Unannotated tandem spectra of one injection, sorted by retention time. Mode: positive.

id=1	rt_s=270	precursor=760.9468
#mz|intensity
464.2809|100.0
465.2842|32.3
466.2809|10.0
480.2760|7.2
482.2925|13.4
486.2639|22.7
504.2743|25.3
505.2782|6.9
522.2849|58.4
523.2897|16.9

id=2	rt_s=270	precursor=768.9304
#mz|intensity
339.2654|7.6
464.2825|100.0
465.2874|33.1
466.2872|8.7
482.2960|10.3
486.2679|4.3
502.2282|7.1
504.2659|6.7
522.2825|13.8
523.2849|4.9

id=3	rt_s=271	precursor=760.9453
#mz|intensity
464.2813|100.0
465.2840|29.5
466.2819|9.2
482.2908|14.2
486.2632|19.2
487.2708|6.8
504.2746|26.7
505.2794|6.2
522.2844|56.2
523.2868|19.5

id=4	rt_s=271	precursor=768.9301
#mz|intensity
201.1634|4.8
339.2646|5.7
464.2816|100.0
465.2850|34.4
466.2877|8.5
482.2900|10.8
486.2698|5.3
502.2287|8.0
504.2769|6.6
522.2838|14.7

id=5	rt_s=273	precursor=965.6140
#mz|intensity
337.2498|24.7
412.2834|100.0
413.2865|35.1
430.2935|71.7
431.2968|18.1
448.3018|22.4
464.2812|22.7
465.2792|8.5
466.3137|29.2
467.3187|8.3

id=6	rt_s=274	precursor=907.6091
#mz|intensity
337.2521|23.1
354.2760|100.0
355.2822|18.9
372.2866|55.8
373.2928|20.8
390.2971|14.3
408.3109|36.4
409.3106|9.6
464.2819|39.2
465.2814|11.6

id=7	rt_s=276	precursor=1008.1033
#mz|intensity
464.2820|100.0
465.2850|27.8
466.2800|10.0
480.2733|6.4
482.2924|41.4
483.2964|13.2
500.3003|14.8
522.2853|52.1
523.2888|17.0
999.6063|9.1

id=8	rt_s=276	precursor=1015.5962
#mz|intensity
464.2817|100.0
465.2852|33.9
466.2827|9.9
480.2761|12.5
482.2929|14.8
483.2968|4.8
504.2749|8.3
522.2850|21.0
523.2901|9.4
524.2841|4.8

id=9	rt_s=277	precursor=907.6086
#mz|intensity
464.2809|100.0
465.2849|28.2
466.2834|8.3
482.2904|10.9
483.2961|3.2

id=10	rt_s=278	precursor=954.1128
#mz|intensity
464.2805|100.0
465.2860|34.7
466.2869|8.8
482.2933|39.7
483.2956|13.6
484.2900|5.6
500.3018|16.8
501.2979|4.0
522.2870|23.0
523.2886|13.7

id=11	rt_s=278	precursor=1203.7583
#mz|intensity
464.2788|100.0
465.2881|35.2
482.2900|76.9
483.2899|24.4
500.3022|46.3
522.2806|48.7
523.2869|20.8
999.5934|19.2
1000.6122|16.4
1021.5955|12.9

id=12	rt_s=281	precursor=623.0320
#mz|intensity
393.9713|21.6
413.9753|14.1
415.9716|14.8
455.9877|17.4
475.9939|24.0
477.9910|37.0
540.0070|100.0
541.0085|13.1
558.0143|34.4
623.0308|98.7

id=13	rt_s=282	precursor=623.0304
#mz|intensity
331.9523|13.3
393.9700|22.9
413.9775|16.7
415.9712|16.8
455.9867|19.6
475.9923|23.8
477.9898|37.9
540.0048|100.0
558.0180|34.3
623.0307|96.5

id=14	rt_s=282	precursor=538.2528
#mz|intensity
148.0073|11.0
502.2473|10.3
503.2206|3.8
503.2614|3.8
520.1693|2.6
520.2360|18.1
521.2436|7.7
522.2239|2.2
536.2302|2.2
538.2480|100.0

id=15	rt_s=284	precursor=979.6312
#mz|intensity
337.2521|12.4
426.2980|94.1
427.3033|30.8
444.3094|74.5
445.3133|23.4
462.3198|44.9
463.3199|13.7
480.3304|100.0
481.3340|31.7
502.3152|20.0

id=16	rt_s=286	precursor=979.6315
#mz|intensity
426.2982|91.2
427.3018|30.9
444.3069|73.3
445.3130|22.7
462.3192|42.2
463.3199|13.9
464.2803|19.5
480.3297|100.0
481.3314|30.8
502.3130|30.7

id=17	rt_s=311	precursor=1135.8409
#mz|intensity
325.2512|10.5
326.2537|3.4
343.2602|100.0
344.2653|26.5
345.2695|3.7
361.2687|15.4
362.2760|5.4

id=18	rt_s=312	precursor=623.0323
#mz|intensity
393.9685|23.1
413.9734|17.0
415.9726|13.2
455.9891|19.5
475.9939|23.2
477.9894|35.0
540.0050|100.0
541.0075|9.8
558.0143|36.2
623.0314|95.2

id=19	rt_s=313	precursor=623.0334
#mz|intensity
331.9517|11.5
393.9720|23.5
413.9776|14.2
415.9727|13.9
455.9855|18.5
475.9915|21.1
477.9905|40.7
540.0079|100.0
558.0146|33.5
623.0322|88.1

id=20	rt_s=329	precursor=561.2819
#mz|intensity
142.9387|100.0
148.0070|3.8
365.3132|3.7
441.3370|13.5
442.3336|3.8
528.3047|3.9

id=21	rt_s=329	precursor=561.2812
#mz|intensity
142.9389|100.0
144.9391|3.7
148.0031|4.7
160.9514|3.8
441.3273|14.1
528.2963|3.7
561.2753|11.0

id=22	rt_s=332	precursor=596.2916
#mz|intensity
238.1222|9.6
363.0919|53.1
537.2644|15.9
555.2615|58.8
556.2719|15.3
557.2639|8.9
573.2760|100.0
574.2834|40.0
575.2847|9.4
591.2872|15.9

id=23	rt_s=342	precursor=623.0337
#mz|intensity
331.9547|14.6
393.9679|24.3
413.9777|15.8
455.9890|25.1
475.9901|27.1
477.9913|51.1
540.0060|99.7
541.0092|14.2
558.0159|47.2
623.0312|100.0

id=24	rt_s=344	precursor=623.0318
#mz|intensity
393.9670|23.9
413.9745|14.1
415.9740|12.7
455.9898|19.5
475.9951|18.3
477.9894|40.6
540.0056|100.0
541.0096|13.9
558.0177|34.3
623.0311|93.8

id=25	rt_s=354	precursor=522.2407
#mz|intensity
120.0432|52.0
148.0034|55.2
184.0762|27.7
238.1238|100.0
239.1241|28.8
253.1296|61.2
254.1342|20.2
425.3321|29.0
443.3508|31.6
486.2524|24.0

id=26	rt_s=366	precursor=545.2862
#mz|intensity
142.9396|100.0
160.9526|3.9
201.1645|3.2
545.2880|53.8

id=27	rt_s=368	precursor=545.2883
#mz|intensity
126.0252|3.2
142.9394|100.0
144.9359|4.0
160.9449|3.2
201.1682|5.7
238.1231|5.4
299.2451|3.4
471.3649|3.8
485.2715|5.0
545.2831|92.6

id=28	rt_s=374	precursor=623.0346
#mz|intensity
331.9542|13.3
393.9697|19.7
413.9693|12.4
415.9704|15.0
455.9828|15.9
475.9947|27.4
477.9902|39.0
540.0088|100.0
558.0099|29.4
623.0298|93.7

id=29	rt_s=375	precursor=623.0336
#mz|intensity
331.9521|15.1
393.9695|30.1
413.9785|18.3
455.9841|16.4
475.9930|20.9
477.9892|43.1
540.0048|100.0
541.0114|14.9
558.0123|36.6
623.0314|91.4

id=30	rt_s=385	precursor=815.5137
#mz|intensity
126.0247|1.0
177.1075|0.9
184.0282|0.8
184.0741|14.3
193.1274|0.9
222.1427|0.8
247.2068|0.8
394.1220|0.7
489.2790|0.7
815.5133|100.0

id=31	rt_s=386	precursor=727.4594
#mz|intensity
184.0729|100.0
185.0764|3.4
727.4614|73.4

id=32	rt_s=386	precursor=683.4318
#mz|intensity
127.0410|0.5
184.0764|0.8
248.2139|0.8
597.3495|0.6
622.0267|1.9
683.4330|100.0

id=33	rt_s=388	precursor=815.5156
#mz|intensity
177.1133|0.9
184.0199|1.1
184.0734|18.2
185.0815|1.7
213.1059|0.8
270.9775|0.9
292.2264|0.8
447.2881|0.9
794.4724|1.0
815.5137|100.0

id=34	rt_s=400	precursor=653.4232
#mz|intensity
125.0059|2.3
184.0694|5.2
199.0341|2.2
207.1339|2.2
217.1911|2.9
361.0692|2.3
479.3476|9.4
480.3638|2.9
536.3298|2.1
653.4205|100.0

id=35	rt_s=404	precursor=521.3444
#mz|intensity
127.0412|3.4
148.0011|12.0
155.0619|3.4
184.0461|4.6
184.0691|10.1
476.3182|3.4
486.2637|8.4
519.3206|3.7
519.3533|4.0
521.3406|100.0

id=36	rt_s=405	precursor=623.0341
#mz|intensity
331.9516|14.1
393.9668|25.8
413.9789|20.7
415.9698|20.7
455.9851|18.3
475.9942|23.1
477.9879|43.5
540.0049|92.6
558.0161|32.9
623.0362|100.0

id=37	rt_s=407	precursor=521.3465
#mz|intensity
148.0036|6.1
171.0551|6.0
184.0753|11.9
185.0703|5.4
381.1604|4.8
382.1779|5.8
421.2185|5.5
486.2565|15.2
487.2703|5.2
521.3485|100.0

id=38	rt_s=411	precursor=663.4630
#mz|intensity
132.0275|5.6
155.0108|6.1
184.0707|19.0
217.0582|5.1
228.9556|4.7
337.1263|5.8
359.2875|4.7
407.2569|4.7
544.2571|5.2
663.4602|100.0

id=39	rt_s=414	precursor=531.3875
#mz|intensity
107.0903|3.4
184.0636|3.6
190.9185|3.7
238.1222|6.3
260.1070|3.3
292.0987|15.6
311.2499|3.4
450.2937|3.6
529.2028|4.9
531.3853|100.0

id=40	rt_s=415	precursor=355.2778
#mz|intensity
109.0981|3.9
119.0826|3.7
133.1023|4.9
157.0918|3.6
165.0365|3.5
184.0688|10.2
264.2406|4.3
265.2673|4.5
303.1828|11.1
355.2823|100.0

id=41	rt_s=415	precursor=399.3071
#mz|intensity
184.0625|4.8
184.0784|6.2
255.2174|4.4
311.2877|6.7
319.1942|3.8
329.1956|5.0
337.2019|16.1
338.2000|4.0
360.2255|4.9
399.3044|100.0

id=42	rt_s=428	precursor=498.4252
#mz|intensity
126.0235|4.0
164.1459|3.6
176.1459|2.9
184.0726|3.1
210.1482|15.1
222.1471|17.4
223.1479|4.5
236.1656|3.6
496.3925|14.6
498.4282|100.0

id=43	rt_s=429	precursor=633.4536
#mz|intensity
184.0667|16.5
214.0590|5.7
226.9434|8.5
264.2665|8.0
373.2048|11.8
374.2297|5.3
456.2852|5.5
509.2189|4.9
521.1750|6.4
633.4510|100.0

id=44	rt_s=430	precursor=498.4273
#mz|intensity
176.1461|3.8
184.0787|3.7
208.0655|4.2
210.1482|8.9
222.1479|7.6
223.1341|3.7
495.3377|3.6
496.3704|4.2
496.4159|4.0
498.4260|100.0

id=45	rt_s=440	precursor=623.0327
#mz|intensity
331.9550|13.2
393.9721|25.6
413.9678|11.6
415.9731|14.5
455.9889|17.7
475.9904|20.4
477.9888|36.5
540.0056|81.7
558.0203|31.7
623.0333|100.0

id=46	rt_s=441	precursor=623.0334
#mz|intensity
393.9697|23.4
413.9745|16.7
415.9726|11.7
455.9836|17.6
475.9982|32.9
477.9881|34.1
540.0056|99.8
541.0128|15.6
558.0215|28.3
623.0328|100.0

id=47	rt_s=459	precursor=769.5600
#mz|intensity
146.9811|12.4
184.0730|100.0
185.0746|7.6
597.4825|9.1
598.4924|4.2
695.4633|3.9
721.4780|10.2
754.5359|6.7
758.5716|13.6
759.5717|6.4

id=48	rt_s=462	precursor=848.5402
#mz|intensity
146.9831|80.6
575.4984|22.7
597.4795|56.9
598.4886|22.3
721.4732|62.2
722.4775|42.3
723.4852|9.4
780.5522|100.0
781.5559|52.8
782.5530|17.5

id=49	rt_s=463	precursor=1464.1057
#mz|intensity
184.0741|100.0
706.5366|43.1
707.5395|19.5
732.5580|15.6
733.5567|10.0
758.5691|49.2
759.5742|22.1
780.5499|16.0
781.5710|7.9
1464.1055|33.7

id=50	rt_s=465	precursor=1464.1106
#mz|intensity
184.0737|100.0
185.0735|7.6
706.5353|45.4
707.5443|20.4
732.5579|14.5
733.5485|7.8
758.5707|41.3
759.5776|17.8
780.5580|13.3
1464.1113|29.1

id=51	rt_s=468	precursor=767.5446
#mz|intensity
146.9820|10.6
184.0726|100.0
185.0748|5.7
575.4979|3.5
597.4862|9.6
721.4802|13.8
722.4887|4.4
754.5350|4.2
758.5709|19.4
759.5709|8.8

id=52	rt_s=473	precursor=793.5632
#mz|intensity
146.9833|33.5
184.0733|100.0
185.0760|16.9
597.4625|14.9
721.4752|28.4
745.4868|21.5
747.4899|12.4
780.5122|39.3
780.5620|51.7
781.5512|35.7

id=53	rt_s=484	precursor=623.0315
#mz|intensity
289.9490|12.2
393.9694|36.4
413.9782|13.9
455.9742|18.5
475.9927|20.6
477.9846|32.8
540.0029|100.0
541.0049|14.9
558.0141|32.5
623.0370|90.2

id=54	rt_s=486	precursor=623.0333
#mz|intensity
393.9686|35.8
395.9622|15.9
413.9718|17.7
415.9614|14.4
455.9973|26.9
475.9909|33.6
477.9908|36.6
540.0054|100.0
558.0161|20.5
623.0255|99.9

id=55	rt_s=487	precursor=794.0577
#mz|intensity
146.9812|78.9
184.0729|66.4
597.4872|36.9
623.4996|30.4
721.4730|41.4
747.4873|34.7
748.4955|16.4
780.4621|17.3
780.5481|100.0
781.5548|51.0

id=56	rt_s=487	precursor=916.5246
#mz|intensity
146.9810|56.4
575.5042|13.4
576.5105|10.8
597.4806|33.4
598.4877|12.5
721.4861|52.4
722.4841|13.6
780.5534|100.0
781.5310|32.5
782.5433|9.9

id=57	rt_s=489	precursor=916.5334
#mz|intensity
146.9812|45.9
575.5003|18.4
597.4820|42.3
598.4956|21.1
599.5044|10.6
721.4846|46.9
722.4893|24.7
780.5544|100.0
781.5535|58.7
782.5614|19.9

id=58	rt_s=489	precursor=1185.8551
#mz|intensity
721.4546|8.8
721.4917|11.0
780.5505|100.0
781.5515|44.4
782.5655|19.3
804.5455|12.7
806.4927|14.7
806.5684|53.6
807.5613|29.2
808.5673|11.6

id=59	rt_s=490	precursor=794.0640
#mz|intensity
146.9823|76.5
184.0730|72.4
597.4932|22.9
623.4963|25.1
721.4818|59.8
722.4829|20.1
747.4933|28.1
748.5023|19.6
780.5498|100.0
781.5599|46.3

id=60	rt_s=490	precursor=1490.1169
#mz|intensity
184.0734|100.0
728.5145|6.5
730.5444|8.6
732.5552|36.9
733.5395|17.9
758.5735|50.9
759.5704|23.9
780.5544|38.8
781.5573|14.2
1490.1270|21.5

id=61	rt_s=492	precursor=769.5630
#mz|intensity
146.9823|9.1
184.0725|100.0
185.0773|8.4
575.5007|3.1
597.4834|7.7
598.4899|3.9
721.4814|11.2
722.4815|4.2
758.5676|15.7
759.5728|7.0

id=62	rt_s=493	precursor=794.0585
#mz|intensity
146.9816|62.1
184.0712|76.8
597.4827|30.0
598.4885|21.9
623.4956|35.5
721.4766|44.9
722.4713|21.4
747.4977|38.4
780.5555|100.0
781.5595|33.7

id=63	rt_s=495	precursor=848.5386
#mz|intensity
146.9822|83.1
575.5007|23.2
576.5101|7.9
597.4820|60.0
598.4894|28.9
721.4763|59.8
722.4831|26.8
780.5500|100.0
781.5542|43.3
782.5654|9.8

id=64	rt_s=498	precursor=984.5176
#mz|intensity
146.9819|25.9
575.4894|10.8
597.4903|18.5
721.4794|38.2
722.4774|14.6
780.5489|100.0
781.5529|43.2
782.5254|14.6
782.5767|15.1
848.5338|8.8

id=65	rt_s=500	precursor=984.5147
#mz|intensity
146.9807|24.6
184.0700|7.8
597.4814|36.3
598.4873|12.8
721.4752|26.2
722.4894|9.8
780.4459|13.2
780.5488|100.0
781.5588|52.0
782.5543|20.1

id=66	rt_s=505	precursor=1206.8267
#mz|intensity
780.4924|35.5
780.5518|100.0
781.5583|46.5
782.5526|22.4
806.4231|7.4
806.5047|11.3
806.5740|36.2
807.5587|24.8
808.5508|10.3
848.5196|8.0

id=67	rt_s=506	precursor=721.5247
#mz|intensity
126.0197|9.5
146.9817|4.2
184.0298|7.1
184.0712|68.1
323.2714|5.1
341.2838|8.0
466.2956|8.0
577.5200|9.1
578.5059|5.5
721.5184|100.0

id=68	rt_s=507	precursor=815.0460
#mz|intensity
146.9817|6.1
184.0727|100.0
185.0734|7.6
597.4810|5.1
721.4915|8.5
722.4865|3.8
780.5554|22.7
781.5530|13.3
782.5789|5.4
811.5767|3.9

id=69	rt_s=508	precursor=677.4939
#mz|intensity
97.1025|1.7
169.0780|1.5
184.0720|3.5
199.0910|1.5
214.1038|1.5
218.0780|1.8
287.1553|1.6
674.5005|4.0
675.5212|2.3
677.4963|100.0

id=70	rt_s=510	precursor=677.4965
#mz|intensity
135.1080|1.2
184.0712|2.0
185.0752|1.4
200.9532|2.2
336.9321|1.8
397.2875|1.4
674.5194|3.5
675.5034|2.5
675.6002|2.5
677.4929|100.0

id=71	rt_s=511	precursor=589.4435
#mz|intensity
171.0555|2.5
188.0676|2.3
250.1709|2.6
281.2986|3.5
282.2843|2.3
309.3252|2.8
337.1726|2.5
464.2881|2.7
504.9050|1.8
589.4421|100.0

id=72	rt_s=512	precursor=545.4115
#mz|intensity
184.0765|3.9
210.1844|2.7
229.9678|3.1
238.1207|7.1
239.1234|2.8
260.0998|4.2
293.1434|2.9
312.3084|2.8
333.1539|2.7
545.4152|100.0

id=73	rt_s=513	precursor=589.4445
#mz|intensity
127.0337|1.8
188.0640|2.7
215.0885|2.7
250.1763|2.5
251.1915|2.1
281.2912|2.8
309.2840|1.8
463.3081|3.5
587.3785|2.0
589.4446|100.0

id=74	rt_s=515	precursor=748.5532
#mz|intensity
126.0220|17.6
148.0051|10.2
184.0725|100.0
185.0747|10.4
302.1389|6.9
323.2677|7.4
341.2812|9.4
466.3011|23.8
467.3128|6.4
488.2608|9.0

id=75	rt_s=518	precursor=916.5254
#mz|intensity
146.9811|57.7
415.1728|32.8
471.2412|34.8
527.2999|23.2
597.4872|46.3
598.4835|17.2
721.4836|50.2
722.4788|24.6
780.5457|100.0
781.5542|59.4

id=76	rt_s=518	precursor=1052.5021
#mz|intensity
146.9810|19.9
597.4941|10.9
623.4956|7.5
721.4828|31.8
722.4666|13.3
780.5463|100.0
781.5470|52.1
782.5507|16.2
806.5569|10.2
848.5498|11.1

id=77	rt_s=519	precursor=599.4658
#mz|intensity
200.9530|3.5
206.0666|2.0
226.9420|2.5
227.0326|1.8
301.1138|1.8
319.1772|4.3
319.2248|30.6
320.2216|5.1
554.9455|1.8
599.4655|100.0

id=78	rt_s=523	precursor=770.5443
#mz|intensity
146.9806|13.9
148.0020|28.5
184.0734|100.0
185.0764|4.6
341.3055|3.8
488.2766|39.1
489.2806|11.9
490.2826|6.5
597.4776|5.1
627.5413|5.3

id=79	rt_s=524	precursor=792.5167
#mz|intensity
146.9844|31.7
184.0716|28.1
510.2613|20.7
597.4853|13.1
623.4814|13.1
721.4741|17.2
747.4866|19.9
780.5447|39.8
781.5688|11.8
792.5208|100.0

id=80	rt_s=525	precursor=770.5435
#mz|intensity
146.9818|16.1
148.0034|38.6
184.0728|100.0
185.0775|6.1
488.2768|58.9
489.2802|18.8
510.2562|4.4
597.4732|5.0
627.5383|9.0
721.4720|6.8

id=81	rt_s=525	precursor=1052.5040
#mz|intensity
597.4854|15.1
721.4651|21.9
721.4951|17.9
722.4910|12.1
780.4470|16.5
780.5494|100.0
781.4826|12.0
781.5546|45.1
782.5342|12.4
792.5039|10.8

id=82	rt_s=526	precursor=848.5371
#mz|intensity
146.9811|100.0
575.5027|24.5
597.4852|80.5
598.4864|26.3
721.3853|12.8
721.4769|78.7
722.4840|25.2
780.5532|96.9
781.5609|38.8
782.5601|15.2

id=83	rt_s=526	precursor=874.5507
#mz|intensity
146.9815|57.5
601.5184|25.7
623.4985|62.1
624.5016|29.4
747.5071|37.2
748.5045|22.2
806.5720|100.0
807.5722|40.7
808.5500|18.1
808.5905|14.1

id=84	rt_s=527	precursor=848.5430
#mz|intensity
146.9815|93.6
575.5005|20.3
597.4080|13.1
597.4860|53.9
598.4893|21.9
721.4840|48.3
722.4828|23.5
780.5497|100.0
781.5552|52.4
782.5671|12.1

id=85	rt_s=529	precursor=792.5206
#mz|intensity
146.9817|58.6
184.0711|32.3
510.2622|100.0
511.2643|36.6
512.2626|8.1
575.5063|7.5
597.4879|14.4
623.5031|14.7
780.5510|18.6
792.5192|96.8

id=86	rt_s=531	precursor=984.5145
#mz|intensity
146.9840|46.0
597.4855|25.0
598.4904|12.5
721.4796|34.4
722.4713|11.8
722.5001|14.3
780.5522|100.0
781.5487|44.5
782.5650|17.7
792.5249|14.3

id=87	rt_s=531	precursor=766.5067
#mz|intensity
146.9818|53.0
148.0051|60.3
184.0743|100.0
226.9513|14.0
429.3256|24.1
488.2800|63.7
506.2929|14.4
510.2622|51.2
511.2690|14.3
766.5018|39.8

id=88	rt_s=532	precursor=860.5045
#mz|intensity
146.9832|21.5
184.0661|16.1
510.2623|38.8
666.4344|18.4
726.5660|14.2
792.4064|13.0
792.5172|100.0
793.4212|13.4
793.5067|40.2
794.5237|16.1

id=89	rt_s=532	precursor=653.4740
#mz|intensity
105.0607|5.0
244.9749|5.4
317.2138|25.8
318.2108|8.9
373.2161|4.8
373.2419|8.2
481.3216|5.2
651.4110|8.9
651.5084|11.4
653.4706|100.0

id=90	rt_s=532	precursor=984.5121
#mz|intensity
146.9790|28.7
597.4750|20.8
598.4835|14.9
721.4851|37.9
722.4275|15.7
722.4829|22.2
780.5495|100.0
781.5532|80.9
782.5644|23.2
792.5228|13.9

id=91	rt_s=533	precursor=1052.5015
#mz|intensity
146.9839|13.0
597.4752|7.3
599.4916|7.5
721.4875|31.2
722.4910|9.2
780.5505|100.0
781.5492|34.6
782.5702|15.7
792.5182|19.8
807.5869|8.4

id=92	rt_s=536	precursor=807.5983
#mz|intensity
146.9811|11.1
415.2928|100.0
416.2967|31.5
417.3013|4.8
433.3042|31.8
434.3083|8.9
456.3223|3.8
623.4990|7.6
624.5020|4.7
747.4911|4.4

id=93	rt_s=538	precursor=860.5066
#mz|intensity
146.9835|14.6
226.9495|12.5
510.2640|27.4
542.4839|12.5
666.4897|16.9
725.5618|14.3
792.4196|15.0
792.5115|100.0
793.5261|44.4
794.5190|25.7

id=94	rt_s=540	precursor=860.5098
#mz|intensity
510.2681|28.2
511.2612|10.1
542.4951|17.0
623.5021|10.8
666.4696|23.0
725.5638|20.2
792.5264|100.0
793.5326|60.8
794.4779|11.9
794.5327|28.0

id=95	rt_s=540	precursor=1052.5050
#mz|intensity
597.4664|17.1
721.4790|33.0
722.4810|9.8
725.5420|11.6
780.3522|12.3
780.5491|100.0
781.5460|40.9
782.5807|12.2
793.5271|13.4
794.5211|10.9

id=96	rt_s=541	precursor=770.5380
#mz|intensity
146.9820|17.3
148.0037|72.8
184.0721|70.8
226.9473|11.7
488.2768|100.0
489.2780|26.6
490.2720|11.4
510.2613|11.5
511.2592|6.3
767.5002|7.6

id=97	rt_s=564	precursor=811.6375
#mz|intensity
146.9816|69.0
601.5205|36.9
602.5192|14.8
623.5021|100.0
624.5029|30.1
625.5080|10.3
747.5024|28.1
748.5027|17.3
806.5753|24.8
807.5606|21.1

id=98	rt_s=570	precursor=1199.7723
#mz|intensity
226.9364|1.6
792.5250|4.4
793.4731|2.1
793.5204|3.0
804.5529|1.4
806.5602|3.1
1197.6632|1.9
1197.7206|2.8
1197.7767|4.0
1199.7797|100.0

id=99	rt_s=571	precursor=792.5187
#mz|intensity
146.9795|19.6
216.9273|10.7
226.9567|11.3
270.9785|10.8
510.2575|100.0
511.2617|21.7
512.2748|10.4
666.4869|22.4
725.5576|11.4
792.5186|77.1

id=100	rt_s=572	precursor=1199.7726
#mz|intensity
226.9471|15.6
780.5264|10.5
780.5839|11.1
792.5287|23.7
793.5181|11.3
794.5272|11.6
806.5473|7.4
806.5856|9.9
1197.7673|18.5
1199.7767|100.0

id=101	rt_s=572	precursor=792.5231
#mz|intensity
216.9218|10.1
226.9514|17.2
352.8956|7.4
420.8907|7.4
510.2610|26.6
531.6783|10.0
666.4968|12.3
725.5536|11.9
790.5104|8.4
792.5207|100.0

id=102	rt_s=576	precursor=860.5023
#mz|intensity
146.9781|10.3
200.9541|12.3
216.9171|19.8
226.9496|33.9
510.2715|33.6
666.4854|9.6
725.5318|12.1
792.5176|100.0
793.5189|34.8
794.5273|15.1

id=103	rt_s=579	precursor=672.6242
#mz|intensity
158.9580|4.3
200.9479|34.3
216.9271|7.8
226.9557|7.6
270.9782|4.8
301.0685|4.8
323.1693|6.8
352.8826|5.5
539.3940|5.7
672.6193|100.0

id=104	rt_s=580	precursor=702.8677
#mz|intensity
158.9648|30.9
184.0734|78.9
206.8996|3.6
218.9044|3.2
226.9520|100.0
228.9562|4.4
295.9210|3.7
362.9204|6.0
639.4936|3.6

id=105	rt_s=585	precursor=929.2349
#mz|intensity
200.9581|14.1
216.9206|26.5
226.9540|45.4
352.8981|16.9
510.2098|13.2
510.2655|22.6
725.5534|16.7
792.5176|72.9
793.5245|36.7
929.2293|100.0

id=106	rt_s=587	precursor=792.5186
#mz|intensity
200.9548|14.7
216.9289|16.7
226.9515|51.7
420.8974|12.6
510.2586|31.9
666.4916|12.3
667.4393|10.8
725.5592|22.2
726.5555|15.5
792.5256|100.0

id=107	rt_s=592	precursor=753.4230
#mz|intensity
146.9822|8.3
184.0718|14.3
216.9235|11.2
226.9522|6.4
685.4335|100.0
686.3396|6.4
686.4380|42.8
687.4430|13.3
703.4264|4.4
726.4626|5.1

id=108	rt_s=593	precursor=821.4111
#mz|intensity
158.9685|3.9
216.9233|6.9
218.9147|5.7
226.9520|9.1
352.8944|3.8
685.2632|4.4
685.3143|10.5
685.4311|100.0
686.4368|30.4
687.4474|9.9

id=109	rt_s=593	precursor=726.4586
#mz|intensity
685.4294|100.0
686.4333|43.5
687.4381|11.8

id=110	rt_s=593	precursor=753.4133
#mz|intensity
184.0726|26.0
216.9190|13.6
226.9292|6.6
226.9516|13.6
551.3199|6.7
615.5032|6.4
685.3155|11.7
685.4255|100.0
686.4344|49.5
687.4118|10.8

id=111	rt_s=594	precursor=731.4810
#mz|intensity
184.0713|18.2
200.9473|4.5
226.9493|8.5
607.3964|4.4
685.3951|4.0
685.4332|6.2
686.4391|66.5
687.4335|100.0
688.4445|29.1
728.4847|4.8

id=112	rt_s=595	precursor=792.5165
#mz|intensity
142.9394|11.3
158.9615|35.9
226.9484|100.0
510.2592|15.4
588.5376|10.5
589.5393|17.9
666.4753|14.7
725.5092|16.6
725.5508|19.5
792.5087|67.3

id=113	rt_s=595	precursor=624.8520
#mz|intensity
158.9679|25.5
216.9229|23.2
218.9174|7.4
226.9473|33.3
331.9422|5.9
475.9902|6.3
540.0001|11.3
621.9257|10.5
622.0294|100.0
623.0385|19.5

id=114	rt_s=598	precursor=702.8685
#mz|intensity
158.9634|13.4
184.0687|51.5
185.0747|6.3
226.9503|100.0
227.9453|4.5
294.9345|14.1
362.9257|15.1
363.9197|4.4
430.9117|9.0
699.5781|3.6

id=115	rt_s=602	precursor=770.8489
#mz|intensity
158.9654|28.8
162.0566|4.3
184.0719|19.0
216.9290|4.4
226.9521|100.0
294.9409|9.8
362.9085|12.4
430.9034|7.0
488.2755|9.6
489.2773|4.6

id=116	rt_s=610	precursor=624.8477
#mz|intensity
158.9647|31.0
216.9220|37.5
218.9225|10.3
226.9549|39.6
393.9669|9.7
540.0073|11.2
558.0184|15.7
622.0349|100.0
622.9854|12.9
623.0272|22.1

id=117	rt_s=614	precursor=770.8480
#mz|intensity
148.0085|5.7
158.9648|17.0
184.0738|10.7
226.9514|100.0
227.9567|6.3
362.9211|17.6
430.9214|8.0
488.2597|5.4
489.2813|4.8
511.2579|4.6

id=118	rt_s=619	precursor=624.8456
#mz|intensity
158.9624|27.9
216.9264|36.8
218.9205|8.1
226.9509|38.8
393.9706|9.9
539.9767|14.4
540.0151|10.6
558.0112|15.0
622.0294|100.0
623.0229|21.4

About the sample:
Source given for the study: animalia
Acquired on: maXis
Preparation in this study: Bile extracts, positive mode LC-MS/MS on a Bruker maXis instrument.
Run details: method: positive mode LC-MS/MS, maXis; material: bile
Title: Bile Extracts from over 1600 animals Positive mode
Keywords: Bile Acids, Animals, Bile Salts
